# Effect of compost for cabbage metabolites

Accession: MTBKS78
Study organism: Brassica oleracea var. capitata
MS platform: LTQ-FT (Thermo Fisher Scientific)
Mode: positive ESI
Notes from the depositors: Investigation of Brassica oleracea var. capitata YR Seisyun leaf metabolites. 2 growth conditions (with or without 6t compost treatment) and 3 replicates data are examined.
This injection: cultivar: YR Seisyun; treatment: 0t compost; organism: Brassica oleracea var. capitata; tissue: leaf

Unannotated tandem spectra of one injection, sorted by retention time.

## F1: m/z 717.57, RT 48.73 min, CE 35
    mz = 224.28; ab = 608
    mz = 241.24; ab = 715
    mz = 243.15; ab = 822
    mz = 249.18; ab = 989
    mz = 266.97; ab = 1165
    mz = 305.04; ab = 1155
    mz = 342.14; ab = 971
    mz = 355.25; ab = 1100
    mz = 356.31; ab = 580
    mz = 392.19; ab = 1140
    mz = 430.10; ab = 1901
    mz = 437.30; ab = 673
    mz = 438.21; ab = 4907
    mz = 439.25; ab = 2185
    mz = 469.18; ab = 607
    mz = 475.28; ab = 648
    mz = 506.33; ab = 650
    mz = 517.30; ab = 1136
    mz = 520.11; ab = 4390
    mz = 521.29; ab = 3726
    mz = 537.39; ab = 1536
    mz = 545.63; ab = 2150
    mz = 554.46; ab = 2148
    mz = 555.43; ab = 10000
    mz = 559.33; ab = 648
    mz = 575.26; ab = 620
    mz = 576.45; ab = 3975
    mz = 583.71; ab = 799
    mz = 587.29; ab = 1450
    mz = 605.30; ab = 5845
    mz = 617.52; ab = 1040
    mz = 619.53; ab = 1372
    mz = 657.47; ab = 918
    mz = 672.18; ab = 641
    mz = 681.15; ab = 684
    mz = 699.07; ab = 3252

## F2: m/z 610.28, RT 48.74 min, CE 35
    mz = 174.20; ab = 347
    mz = 195.14; ab = 1555
    mz = 236.20; ab = 775
    mz = 365.24; ab = 1240
    mz = 366.26; ab = 521
    mz = 368.26; ab = 981
    mz = 397.24; ab = 9619
    mz = 398.26; ab = 2681
    mz = 434.16; ab = 311
    mz = 436.09; ab = 1625
    mz = 437.15; ab = 464
    mz = 448.22; ab = 10000
    mz = 449.30; ab = 2656
    mz = 577.27; ab = 2213
    mz = 578.29; ab = 1090
    mz = 592.23; ab = 341

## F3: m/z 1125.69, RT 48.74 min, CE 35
    mz = 995.63; ab = 959
    mz = 996.62; ab = 709
    mz = 1038.54; ab = 322
    mz = 1039.61; ab = 414
    mz = 1066.06; ab = 2583
    mz = 1066.71; ab = 10000
    mz = 1067.61; ab = 9644
    mz = 1096.56; ab = 515
    mz = 1097.59; ab = 420
    mz = 1106.67; ab = 2842
    mz = 1107.61; ab = 3018

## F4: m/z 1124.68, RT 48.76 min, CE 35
    mz = 994.64; ab = 668
    mz = 995.61; ab = 707
    mz = 1037.61; ab = 335
    mz = 1038.60; ab = 344
    mz = 1065.65; ab = 9429
    mz = 1066.61; ab = 10000
    mz = 1095.63; ab = 400
    mz = 1096.69; ab = 385
    mz = 1105.69; ab = 2079
    mz = 1106.65; ab = 2316

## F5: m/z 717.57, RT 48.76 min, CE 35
    mz = 206.94; ab = 872
    mz = 221.37; ab = 1854
    mz = 341.15; ab = 1113
    mz = 342.25; ab = 1129
    mz = 392.49; ab = 1687
    mz = 405.10; ab = 818
    mz = 415.96; ab = 1826
    mz = 430.00; ab = 5630
    mz = 437.21; ab = 2644
    mz = 438.15; ab = 7202
    mz = 439.25; ab = 3101
    mz = 440.28; ab = 1475
    mz = 444.05; ab = 1232
    mz = 445.85; ab = 975
    mz = 457.33; ab = 2280
    mz = 519.19; ab = 5137
    mz = 520.40; ab = 2783
    mz = 521.28; ab = 881
    mz = 535.18; ab = 1935
    mz = 555.56; ab = 10000
    mz = 556.36; ab = 933
    mz = 561.19; ab = 1300
    mz = 576.51; ab = 5713
    mz = 587.95; ab = 1290
    mz = 597.55; ab = 3379
    mz = 605.53; ab = 7256
    mz = 619.46; ab = 7256
    mz = 624.64; ab = 1610
    mz = 629.57; ab = 1528
    mz = 635.84; ab = 1077
    mz = 639.36; ab = 1187
    mz = 663.15; ab = 1155
    mz = 671.34; ab = 2421
    mz = 681.21; ab = 865
    mz = 699.47; ab = 1349
    mz = 700.36; ab = 867

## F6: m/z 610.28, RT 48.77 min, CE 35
    mz = 195.10; ab = 1390
    mz = 236.10; ab = 768
    mz = 365.20; ab = 1212
    mz = 366.22; ab = 553
    mz = 368.08; ab = 1157
    mz = 369.18; ab = 359
    mz = 397.23; ab = 9790
    mz = 398.28; ab = 3379
    mz = 436.15; ab = 1371
    mz = 437.29; ab = 445
    mz = 448.21; ab = 10000
    mz = 449.19; ab = 3433
    mz = 577.27; ab = 2095
    mz = 578.26; ab = 1361
    mz = 592.23; ab = 360

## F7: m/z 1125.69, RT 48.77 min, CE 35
    mz = 995.67; ab = 634
    mz = 996.67; ab = 726
    mz = 1039.62; ab = 499
    mz = 1066.05; ab = 1520
    mz = 1066.80; ab = 9185
    mz = 1067.66; ab = 10000
    mz = 1097.61; ab = 512
    mz = 1106.76; ab = 2200
    mz = 1107.72; ab = 2803

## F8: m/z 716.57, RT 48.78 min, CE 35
    mz = 437.26; ab = 537
    mz = 438.28; ab = 877
    mz = 520.23; ab = 448
    mz = 536.50; ab = 963
    mz = 554.46; ab = 10000
    mz = 575.38; ab = 1986

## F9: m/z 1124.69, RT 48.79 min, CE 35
    mz = 994.56; ab = 426
    mz = 995.64; ab = 594
    mz = 1038.65; ab = 346
    mz = 1065.65; ab = 5078
    mz = 1066.62; ab = 10000
    mz = 1096.69; ab = 356
    mz = 1105.75; ab = 1266
    mz = 1106.76; ab = 2389

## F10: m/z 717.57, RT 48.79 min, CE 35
    mz = 283.45; ab = 587
    mz = 341.23; ab = 751
    mz = 342.06; ab = 1087
    mz = 349.46; ab = 792
    mz = 355.26; ab = 1365
    mz = 402.33; ab = 663
    mz = 409.24; ab = 650
    mz = 429.06; ab = 1689
    mz = 430.14; ab = 1252
    mz = 437.20; ab = 2454
    mz = 438.38; ab = 2463
    mz = 444.85; ab = 578
    mz = 447.62; ab = 1169
    mz = 505.15; ab = 1194
    mz = 521.50; ab = 845
    mz = 537.41; ab = 1625
    mz = 554.34; ab = 955
    mz = 555.37; ab = 10000
    mz = 561.71; ab = 825
    mz = 564.83; ab = 803
    mz = 574.45; ab = 677
    mz = 576.42; ab = 7979
    mz = 589.43; ab = 525
    mz = 590.55; ab = 723
    mz = 600.39; ab = 565
    mz = 601.08; ab = 569
    mz = 603.46; ab = 624
    mz = 605.09; ab = 1340
    mz = 605.70; ab = 1541
    mz = 619.34; ab = 2688
    mz = 647.64; ab = 797
    mz = 658.32; ab = 770
    mz = 670.93; ab = 597
    mz = 675.18; ab = 567
    mz = 681.44; ab = 755
    mz = 699.38; ab = 716

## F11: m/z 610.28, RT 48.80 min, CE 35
    mz = 195.06; ab = 1377
    mz = 236.16; ab = 691
    mz = 365.27; ab = 1217
    mz = 366.24; ab = 446
    mz = 368.15; ab = 1058
    mz = 397.23; ab = 9722
    mz = 398.25; ab = 2421
    mz = 436.18; ab = 1254
    mz = 448.20; ab = 10000
    mz = 449.23; ab = 2083
    mz = 577.33; ab = 2129
    mz = 578.29; ab = 828
    mz = 592.26; ab = 386

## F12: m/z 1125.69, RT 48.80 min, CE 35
    mz = 995.59; ab = 539
    mz = 996.56; ab = 673
    mz = 1038.75; ab = 310
    mz = 1039.74; ab = 411
    mz = 1066.56; ab = 8101
    mz = 1067.59; ab = 10000
    mz = 1097.73; ab = 305
    mz = 1106.63; ab = 1628
    mz = 1107.65; ab = 2461
